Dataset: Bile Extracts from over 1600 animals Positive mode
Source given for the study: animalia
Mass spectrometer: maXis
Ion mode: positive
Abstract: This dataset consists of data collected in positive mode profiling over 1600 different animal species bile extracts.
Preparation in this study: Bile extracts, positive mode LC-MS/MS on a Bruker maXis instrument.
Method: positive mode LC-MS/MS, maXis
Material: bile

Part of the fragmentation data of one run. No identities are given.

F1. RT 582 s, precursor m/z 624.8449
(117.892,4) | (135.002,4) | (158.958,15) | (200.953,17) | (216.924,34) | (218.922,7) |
(224.972,4) | (226.951,39) | (290.915,4) | (311.295,8) | (311.942,8) | (322.280,5) |
(331.956,4) | (340.347,10) | (341.364,6) | (393.974,5) | (413.980,13) | (415.970,5) |
(475.943,4) | (475.989,8) | (477.991,13) | (539.989,12) | (541.015,6) | (558.007,9) |
(560.502,5) | (621.892,7) | (622.035,100) | (623.034,30)

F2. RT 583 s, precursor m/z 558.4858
(134.999,9) | (158.962,43) | (200.957,14) | (216.923,35) | (218.917,19) | (226.950,59) |
(302.236,5) | (304.272,6) | (558.487,100)

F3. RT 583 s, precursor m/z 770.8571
(158.962,25) | (195.010,6) | (200.954,5) | (226.953,100) | (227.953,5) | (228.954,2) |
(294.936,6) | (323.213,2) | (362.922,12) | (369.953,3) | (420.896,3) | (430.910,12) |
(433.010,2) | (518.256,3) | (638.555,4) | (709.455,3)

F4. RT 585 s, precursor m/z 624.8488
(123.994,3) | (158.966,10) | (216.922,32) | (218.927,8) | (226.910,6) | (226.954,29) |
(309.950,4) | (311.291,8) | (331.950,3) | (332.929,4) | (336.918,5) | (340.356,10) |
(351.936,3) | (352.002,4) | (393.974,6) | (456.002,4) | (476.000,3) | (477.988,5) |
(478.981,3) | (540.002,19) | (541.019,4) | (556.218,5) | (558.008,5) | (558.486,3) |
(560.499,4) | (621.910,4) | (622.033,100) | (623.028,22)

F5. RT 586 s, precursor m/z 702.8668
(124.999,4) | (158.963,21) | (184.031,3) | (184.072,100) | (185.079,3) | (186.084,2) |
(200.951,3) | (216.926,4) | (226.950,89) | (227.933,2) | (228.963,3) | (265.252,3) |
(362.914,8) | (394.990,2)

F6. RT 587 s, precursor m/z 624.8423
(134.999,4) | (158.964,29) | (162.051,6) | (200.936,5) | (200.957,9) | (212.915,4) |
(216.853,4) | (216.923,26) | (218.919,6) | (225.945,4) | (226.951,50) | (291.958,4) |
(311.297,8) | (322.269,4) | (340.339,9) | (349.962,4) | (351.973,9) | (393.961,5) |
(393.993,4) | (455.987,7) | (475.969,6) | (477.989,11) | (540.005,14) | (542.016,4) |
(557.990,8) | (558.022,8) | (622.021,100) | (623.048,22)

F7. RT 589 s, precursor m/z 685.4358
(685.187,1) | (685.435,100)

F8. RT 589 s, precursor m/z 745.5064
(132.985,9) | (134.994,7) | (158.958,9) | (189.047,5) | (200.874,5) | (200.953,100) |
(216.894,7) | (218.916,4) | (226.954,16) | (270.945,8) | (270.978,26) | (271.936,6) |
(336.935,27) | (337.927,7) | (404.917,8) | (407.067,5) | (461.180,5) | (472.889,6) |
(685.435,19) | (686.438,14)

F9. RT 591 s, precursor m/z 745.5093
(135.001,8) | (200.954,100) | (216.927,6) | (218.921,4) | (226.952,22) | (270.977,29) |
(336.928,26) | (346.128,5) | (378.900,5) | (404.912,13) | (442.336,5) | (465.233,5) |
(546.472,5) | (679.542,5) | (685.319,4) | (685.440,33) | (686.384,6) | (686.446,10) |
(687.426,10) | (743.585,7)

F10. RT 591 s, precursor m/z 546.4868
(175.030,2) | (216.929,3) | (264.265,8) | (268.272,4) | (282.283,10) | (283.274,2) |
(290.247,3) | (295.806,2) | (546.485,100)

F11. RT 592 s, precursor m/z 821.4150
(158.162,7) | (158.964,11) | (200.952,6) | (216.925,11) | (226.951,22) | (228.955,4) |
(243.941,5) | (294.940,7) | (307.018,4) | (329.988,4) | (352.896,4) | (362.911,5) |
(371.083,4) | (466.227,5) | (526.266,4) | (538.198,5) | (541.193,4) | (542.258,7) |
(543.269,5) | (546.485,9) | (588.536,9) | (685.154,4) | (685.433,100) | (686.441,55) |
(687.347,6) | (687.434,7) | (726.464,4) | (819.678,4)

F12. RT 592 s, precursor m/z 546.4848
(135.000,2) | (136.003,1) | (158.956,2) | (158.972,2) | (216.918,1) | (218.836,1) |
(252.257,2) | (264.201,2) | (264.268,17) | (268.260,1) | (270.970,1) | (280.265,1) |
(282.282,7) | (304.269,3) | (305.266,2) | (546.484,100)

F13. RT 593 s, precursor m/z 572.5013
(134.998,5) | (154.126,3) | (200.954,5) | (264.268,5) | (283.282,3) | (308.283,5) |
(309.296,6) | (331.265,4) | (368.987,3) | (437.201,3) | (572.501,100)

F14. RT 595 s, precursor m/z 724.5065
(542.477,3) | (543.496,2) | (588.531,78) | (589.538,31) | (590.534,6) | (666.471,2) |
(685.434,100) | (686.348,5) | (686.434,32) | (687.438,6)

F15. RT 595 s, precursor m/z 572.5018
(158.967,6) | (165.005,5) | (200.962,5) | (265.274,5) | (266.267,6) | (282.282,7) |
(308.272,5) | (313.347,9) | (330.263,8) | (331.288,7) | (572.504,100)

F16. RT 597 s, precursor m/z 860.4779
(158.963,37) | (198.126,4) | (226.952,100) | (227.958,4) | (294.937,7) | (352.891,2) |
(542.503,3) | (588.529,17) | (589.530,5)

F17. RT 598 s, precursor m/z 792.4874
(146.978,6) | (158.965,100) | (159.971,5) | (176.111,4) | (184.076,5) | (200.961,5) |
(201.147,4) | (216.923,10) | (218.923,7) | (219.924,4) | (226.951,78) | (227.949,5) |
(270.977,16) | (542.489,10) | (588.472,8) | (588.538,35) | (589.532,14) | (590.531,6) |
(666.492,14) | (667.485,7) | (713.331,4) | (725.560,10) | (726.610,4) | (727.454,4)

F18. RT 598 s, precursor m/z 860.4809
(158.963,39) | (159.958,2) | (198.122,4) | (216.915,3) | (218.919,2) | (226.950,100) |
(227.946,6) | (228.956,2) | (294.940,4) | (362.930,3) | (588.473,3) | (588.533,15) |
(589.450,2) | (589.539,7) | (590.533,2) | (666.460,3) | (725.536,2)

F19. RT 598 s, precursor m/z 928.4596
(158.962,22) | (226.951,100) | (227.951,6) | (267.153,2) | (270.979,3) | (294.937,9) |
(362.924,6) | (380.930,2) | (542.489,2) | (588.533,11) | (589.546,3) | (666.477,3) |
(725.550,4) | (726.550,2)

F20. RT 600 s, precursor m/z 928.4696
(158.965,30) | (175.142,3) | (216.927,12) | (226.950,100) | (227.950,4) | (294.937,9) |
(355.027,3) | (362.926,8) | (390.879,3) | (420.882,4) | (447.910,3) | (448.889,3) |
(515.173,3) | (556.852,3) | (588.528,15) | (589.522,5) | (590.529,3) | (668.478,3) |
(725.512,3) | (725.563,5) | (726.568,5) | (795.659,3) | (924.722,3) | (925.738,3) |
(926.738,4)

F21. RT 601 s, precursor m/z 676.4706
(95.088,8) | (106.072,7) | (107.084,5) | (109.089,6) | (109.102,10) | (121.103,5) |
(135.000,32) | (151.117,5) | (158.963,5) | (197.020,7) | (200.948,100) | (216.919,7) |
(226.951,35) | (250.086,35) | (251.099,6) | (269.230,5) | (270.971,17) | (278.124,5) |
(336.928,27) | (386.202,8) | (404.924,6) | (551.346,8) | (588.504,8) | (607.385,11) |
(658.447,9)

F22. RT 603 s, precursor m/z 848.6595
(158.962,27) | (184.895,4) | (216.920,23) | (226.907,7) | (226.952,55) | (228.952,4) |
(230.991,5) | (294.936,9) | (311.984,4) | (315.005,4) | (336.898,5) | (362.932,5) |
(380.956,4) | (501.291,4) | (507.929,4) | (540.870,5) | (543.267,4) | (588.549,5) |
(846.659,4) | (848.657,100)

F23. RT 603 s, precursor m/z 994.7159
(158.937,4) | (158.962,17) | (170.974,4) | (200.951,7) | (216.917,4) | (226.902,5) |
(226.951,100) | (227.953,5) | (268.939,4) | (270.977,7) | (294.937,7) | (310.925,4) |
(362.920,18) | (378.903,6) | (380.956,7) | (384.819,3) | (385.041,4) | (411.093,3) |
(420.890,4) | (446.895,4) | (447.909,5) | (448.942,5) | (472.907,3) | (516.920,3) |
(588.521,5) | (666.482,5) | (725.551,6) | (994.716,34)

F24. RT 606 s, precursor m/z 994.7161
(121.139,4) | (158.962,19) | (163.038,4) | (200.953,4) | (216.918,5) | (226.903,4) |
(226.949,100) | (280.898,4) | (294.933,13) | (336.919,4) | (352.902,8) | (354.906,4) |
(362.927,17) | (396.879,4) | (404.913,4) | (420.869,5) | (430.889,4) | (430.925,4) |
(447.889,5) | (588.505,5) | (666.433,5) | (725.513,5) | (726.569,4) | (848.617,4) |
(849.633,5) | (866.699,4) | (992.806,5) | (994.707,52)

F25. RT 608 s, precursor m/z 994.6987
(158.916,5) | (158.960,8) | (200.948,7) | (216.920,5) | (226.951,100) | (244.957,6) |
(256.967,7) | (270.978,9) | (294.903,5) | (294.947,14) | (311.912,5) | (312.021,6) |
(337.993,5) | (362.925,16) | (420.888,6) | (430.902,11) | (447.896,8) | (454.782,5) |
(514.900,6) | (515.946,6) | (582.181,5) | (582.825,5) | (666.469,7) | (722.943,5) |
(725.551,7) | (823.642,5) | (992.183,5) | (994.709,67)

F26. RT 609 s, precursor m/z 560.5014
(158.960,7) | (176.047,3) | (216.928,2) | (226.945,4) | (282.277,6) | (286.985,3) |
(304.266,4) | (310.309,3) | (490.047,3) | (544.495,4) | (557.565,6) | (558.219,3) |
(558.574,9) | (560.497,100)

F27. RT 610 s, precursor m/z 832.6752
(135.002,15) | (146.991,15) | (158.962,27) | (171.107,9) | (184.061,11) | (185.075,11) |
(200.952,19) | (216.895,11) | (216.913,13) | (218.916,16) | (226.891,12) | (226.951,100) |
(229.944,10) | (270.990,12) | (313.265,9) | (336.920,10) | (350.291,10) | (352.878,13) |
(356.066,9) | (357.080,9) | (362.911,9) | (364.940,9) | (430.901,9) | (560.495,9) |
(766.631,9) | (776.511,9) | (830.619,9)

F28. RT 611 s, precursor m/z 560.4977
(158.950,2) | (176.033,2) | (200.955,3) | (218.881,2) | (218.912,3) | (226.949,6) |
(270.988,2) | (280.230,3) | (282.272,7) | (306.281,2) | (362.349,2) | (376.333,2) |
(544.493,2) | (557.526,2) | (557.575,4) | (558.570,5) | (560.499,100)

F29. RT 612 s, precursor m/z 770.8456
(158.964,11) | (159.969,3) | (194.980,3) | (196.082,2) | (200.956,7) | (226.863,4) |
(226.903,10) | (226.951,100) | (227.947,6) | (294.880,4) | (294.933,11) | (296.973,2) |
(362.870,3) | (362.923,8) | (363.910,4) | (430.916,9) | (498.892,3) | (635.149,3)

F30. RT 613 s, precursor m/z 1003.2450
(158.966,3) | (167.061,2) | (225.050,2) | (226.954,20) | (239.092,2) | (299.061,4) |
(300.030,2) | (300.061,3) | (302.054,3) | (355.066,11) | (356.073,7) | (357.069,3) |
(359.015,3) | (359.035,3) | (361.012,3) | (371.105,4) | (372.102,3) | (373.078,6) |
(374.081,3) | (394.881,2) | (429.082,3) | (430.084,3) | (430.911,3) | (431.074,2) |
(437.194,3) | (445.125,3) | (540.900,2) | (1003.243,100)

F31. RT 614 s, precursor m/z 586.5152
(107.970,2) | (134.003,1) | (134.999,2) | (158.967,2) | (176.026,1) | (176.053,2) |
(177.047,1) | (200.951,1) | (226.916,1) | (243.943,2) | (244.969,3) | (282.275,3) |
(283.276,3) | (304.259,3) | (306.213,1) | (308.265,1) | (308.297,3) | (330.240,1) |
(330.271,1) | (331.268,1) | (332.275,2) | (566.792,1) | (586.513,100)

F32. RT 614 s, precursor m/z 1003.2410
(158.962,7) | (200.941,4) | (200.959,6) | (218.925,3) | (223.053,6) | (226.950,38) |
(227.959,5) | (270.982,3) | (294.933,11) | (299.060,7) | (301.048,4) | (336.916,4) |
(355.073,12) | (356.060,7) | (357.064,6) | (359.015,4) | (360.050,4) | (361.029,4) |
(362.915,12) | (372.090,3) | (373.093,8) | (430.076,3) | (430.886,9) | (437.186,8) |
(447.120,4) | (560.493,3) | (832.671,5) | (1003.246,100)

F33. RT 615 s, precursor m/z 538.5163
(135.005,6) | (175.033,4) | (200.915,6) | (200.951,48) | (226.950,10) | (256.264,6) |
(282.275,100) | (283.281,26) | (284.269,7) | (300.286,17) | (301.293,4) | (311.295,12) |
(410.325,4) | (536.371,4)

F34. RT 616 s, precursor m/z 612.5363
(135.000,9) | (158.963,5) | (180.066,3) | (200.950,7) | (201.943,3) | (218.917,3) |
(270.974,8) | (282.274,4) | (283.266,4) | (330.281,3) | (612.530,100)

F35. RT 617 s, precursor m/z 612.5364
(135.003,25) | (200.953,13) | (216.912,3) | (226.957,4) | (270.974,10) | (308.228,2) |
(308.287,7) | (312.969,2) | (330.267,5) | (331.282,3) | (336.915,3) | (340.972,2) |
(544.269,3) | (612.534,100)

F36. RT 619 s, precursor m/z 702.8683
(135.007,2) | (158.965,27) | (158.992,2) | (184.075,58) | (226.951,100) | (227.953,4) |
(294.942,7) | (362.932,6) | (430.914,2) | (700.544,2)

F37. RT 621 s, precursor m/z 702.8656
(158.961,26) | (184.073,36) | (226.951,100) | (227.955,3) | (294.934,5) | (362.921,7) |
(430.911,2)

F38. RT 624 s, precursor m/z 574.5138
(135.001,12) | (171.128,5) | (226.947,6) | (296.337,6) | (332.286,13) | (373.082,6) |
(373.132,6) | (480.141,6) | (574.517,100)

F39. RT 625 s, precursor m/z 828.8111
(107.973,7) | (135.003,9) | (158.954,19) | (200.959,12) | (216.921,44) | (218.920,15) |
(226.951,100) | (229.961,5) | (264.270,8) | (270.981,10) | (284.921,6) | (285.051,6) |
(294.911,14) | (294.939,16) | (352.866,11) | (352.900,16) | (354.907,9) | (362.923,18) |
(406.961,6) | (420.875,7) | (420.902,8) | (422.872,6) | (430.916,6) | (434.920,6) |
(542.931,8) | (624.990,6) | (626.249,5) | (714.504,8)

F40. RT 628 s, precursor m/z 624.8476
(121.971,4) | (135.003,7) | (158.966,22) | (162.056,4) | (191.141,4) | (200.958,11) |
(216.880,5) | (216.920,46) | (218.920,25) | (226.953,53) | (254.914,4) | (287.954,5) |
(288.997,6) | (309.017,4) | (340.312,5) | (340.351,7) | (353.898,5) | (393.918,5) |
(393.965,7) | (455.975,5) | (475.944,5) | (475.983,6) | (477.980,6) | (539.967,6) |
(540.017,14) | (557.990,6) | (622.034,100) | (623.037,24)

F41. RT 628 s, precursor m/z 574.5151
(134.998,1) | (176.064,2) | (200.946,2) | (231.929,1) | (236.914,1) | (239.035,1) |
(265.213,1) | (268.253,1) | (282.272,2) | (282.296,1) | (283.290,2) | (293.241,2) |
(301.149,1) | (310.317,2) | (311.301,2) | (333.292,1) | (574.516,100)

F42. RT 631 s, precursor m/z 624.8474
(135.003,9) | (148.929,5) | (158.963,24) | (176.040,5) | (200.948,12) | (216.920,33) |
(218.918,9) | (226.949,36) | (232.981,4) | (270.979,5) | (292.907,5) | (296.294,5) |
(311.292,5) | (340.361,6) | (393.970,7) | (395.950,5) | (413.977,5) | (415.973,8) |
(455.992,11) | (476.005,5) | (477.972,10) | (539.954,6) | (540.014,26) | (540.985,6) |
(558.008,8) | (621.870,5) | (622.029,100) | (623.028,28)

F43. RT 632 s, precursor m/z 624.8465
(95.083,5) | (148.041,4) | (158.964,17) | (200.951,16) | (216.926,21) | (217.082,7) |
(218.917,18) | (226.951,46) | (270.974,4) | (331.944,4) | (338.060,4) | (341.377,4) |
(351.956,4) | (393.965,6) | (476.985,5) | (477.940,6) | (477.984,9) | (478.962,6) |
(539.995,15) | (540.999,5) | (557.925,4) | (558.000,8) | (621.883,5) | (622.029,100) |
(623.031,35)

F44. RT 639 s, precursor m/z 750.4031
(135.001,6) | (158.964,3) | (200.949,2) | (216.920,5) | (218.912,3) | (226.943,11) |
(270.974,10) | (406.948,3) | (521.220,2) | (616.501,5) | (616.560,22) | (617.518,2) |
(617.570,5) | (618.564,2) | (693.352,3) | (695.338,6) | (709.190,3) | (709.374,100) |
(710.365,34) | (710.389,35) | (711.373,56) | (712.298,4) | (712.381,17) | (713.377,4) |
(748.484,2)

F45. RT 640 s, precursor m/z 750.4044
(135.001,7) | (158.961,8) | (200.950,3) | (216.926,9) | (226.952,13) | (270.980,9) |
(326.982,2) | (362.914,4) | (406.887,2) | (505.205,2) | (616.561,12) | (617.565,9) |
(693.339,8) | (695.311,2) | (709.184,3) | (709.378,100) | (710.229,3) | (710.379,48) |
(711.376,48) | (712.326,5) | (712.382,12) | (713.347,2) | (713.388,4)

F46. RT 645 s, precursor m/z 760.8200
(147.004,6) | (158.959,14) | (184.071,8) | (200.950,20) | (202.017,5) | (216.916,33) |
(218.926,13) | (226.904,5) | (226.951,100) | (247.983,4) | (270.969,7) | (280.993,7) |
(284.902,4) | (294.935,8) | (336.922,6) | (352.859,8) | (354.901,6) | (356.050,5) |
(362.922,7) | (420.885,10) | (430.913,13) | (744.643,4) | (745.682,7)

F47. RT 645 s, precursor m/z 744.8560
(124.934,4) | (135.001,23) | (142.951,4) | (158.970,10) | (174.940,5) | (177.166,4) |
(200.951,100) | (226.947,23) | (265.958,5) | (269.998,4) | (270.975,60) | (272.000,4) |
(294.879,5) | (295.889,4) | (336.928,29) | (362.918,5) | (404.908,11) | (544.253,4) |
(544.977,4) | (550.478,4)

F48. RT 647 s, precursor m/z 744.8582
(101.067,4) | (135.003,14) | (136.010,4) | (146.990,4) | (162.060,4) | (170.022,4) |
(200.065,4) | (200.954,100) | (226.954,24) | (265.930,5) | (268.942,7) | (268.995,4) |
(269.954,5) | (269.978,5) | (270.980,23) | (294.937,9) | (336.925,20) | (336.976,4) |
(350.965,4) | (352.903,4) | (362.923,6) | (404.864,5) | (404.923,7) | (406.947,7) |
(472.889,8) | (571.444,4)

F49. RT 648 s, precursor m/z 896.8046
(135.002,5) | (158.961,18) | (162.040,6) | (216.913,14) | (218.913,11) | (226.954,100) |
(227.957,12) | (294.938,5) | (336.922,5) | (352.897,31) | (353.881,7) | (354.845,5) |
(354.894,10) | (362.930,10) | (404.899,6) | (420.876,18) | (421.908,5) | (422.882,11) |
(430.911,13) | (447.906,5) | (472.906,6) | (566.889,8) | (825.513,6) | (892.699,8) |
(893.522,6) | (893.709,15) | (894.682,9) | (894.733,10)

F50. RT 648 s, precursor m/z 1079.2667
(158.969,8) | (216.923,6) | (223.053,3) | (226.954,33) | (227.950,3) | (238.046,3) |
(294.928,6) | (299.009,3) | (336.936,4) | (355.079,3) | (356.059,4) | (357.082,3) |
(358.056,3) | (358.086,3) | (362.923,11) | (363.909,4) | (372.104,5) | (430.915,8) |
(431.899,3) | (472.893,4) | (474.930,3) | (498.914,5) | (566.910,3) | (605.895,4) |
(1076.894,3) | (1077.049,6) | (1077.265,100) | (1079.273,93)

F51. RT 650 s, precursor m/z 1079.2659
(135.004,4) | (158.966,10) | (226.949,25) | (227.957,3) | (301.066,2) | (355.064,3) |
(357.064,4) | (362.915,5) | (374.111,2) | (430.901,4) | (431.068,2) | (464.978,2) |
(472.895,3) | (474.935,2) | (498.905,2) | (514.828,2) | (530.874,2) | (540.874,3) |
(634.878,2) | (667.507,2) | (726.563,2) | (809.659,2) | (1076.973,4) | (1077.070,7) |
(1077.258,100) | (1079.260,97)
